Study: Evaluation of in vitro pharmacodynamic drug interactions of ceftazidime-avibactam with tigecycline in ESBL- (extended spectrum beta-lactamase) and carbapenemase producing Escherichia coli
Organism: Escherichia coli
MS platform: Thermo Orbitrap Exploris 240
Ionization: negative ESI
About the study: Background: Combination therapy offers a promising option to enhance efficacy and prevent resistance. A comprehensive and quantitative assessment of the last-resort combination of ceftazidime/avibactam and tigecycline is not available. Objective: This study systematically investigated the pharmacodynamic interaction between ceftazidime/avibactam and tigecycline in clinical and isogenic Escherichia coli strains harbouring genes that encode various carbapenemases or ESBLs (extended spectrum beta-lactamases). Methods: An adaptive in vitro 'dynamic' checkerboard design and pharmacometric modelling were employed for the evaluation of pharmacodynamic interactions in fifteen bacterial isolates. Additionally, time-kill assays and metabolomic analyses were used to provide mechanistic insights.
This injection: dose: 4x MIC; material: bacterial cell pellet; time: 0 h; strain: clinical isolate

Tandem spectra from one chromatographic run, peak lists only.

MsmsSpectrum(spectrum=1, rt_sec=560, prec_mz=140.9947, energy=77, data=[(59.0140, 100)])

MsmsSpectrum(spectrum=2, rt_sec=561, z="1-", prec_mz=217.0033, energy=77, data=[(59.0139, 100), (62.0882, 3), (174.9926, 34), (217.0035, 12)])

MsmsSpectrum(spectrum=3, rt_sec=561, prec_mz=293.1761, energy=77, data=[(161.0673, 8), (183.2154, 8), (192.1154, 11), (220.1465, 51), (221.1546, 100), (236.1066, 46), (289.3428, 8)])

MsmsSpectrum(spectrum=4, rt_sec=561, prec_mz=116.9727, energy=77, data=[(59.0141, 44), (73.0296, 40), (99.9259, 100)])

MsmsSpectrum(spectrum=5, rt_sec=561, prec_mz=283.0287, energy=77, data=[(59.0140, 100), (62.9934, 9), (201.0252, 52)])

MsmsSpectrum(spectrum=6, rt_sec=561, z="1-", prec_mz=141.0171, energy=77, data=[(59.0139, 100)])

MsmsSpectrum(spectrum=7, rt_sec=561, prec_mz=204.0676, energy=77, data=[(48.0127, 3), (59.0139, 4), (76.0316, 76), (122.0647, 100)])

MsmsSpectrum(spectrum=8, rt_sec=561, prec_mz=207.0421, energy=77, data=[(56.0021, 2), (59.0066, 2), (61.9885, 100), (76.0316, 6), (101.9813, 2), (122.0649, 10), (139.9043, 2), (161.0089, 2)])

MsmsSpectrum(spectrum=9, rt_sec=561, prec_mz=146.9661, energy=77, data=[(45.9935, 3), (61.9885, 100)])

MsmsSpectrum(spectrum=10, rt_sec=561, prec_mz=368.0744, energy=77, data=[(59.0144, 25), (76.0311, 31), (122.0650, 100), (149.8414, 30)])

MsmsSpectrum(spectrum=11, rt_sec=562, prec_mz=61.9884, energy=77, data=[(45.9935, 8), (61.9885, 100)])

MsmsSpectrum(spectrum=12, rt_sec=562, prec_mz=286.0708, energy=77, data=[(98.0250, 58), (122.0648, 100), (196.0071, 25), (228.0344, 27), (268.1678, 64)])
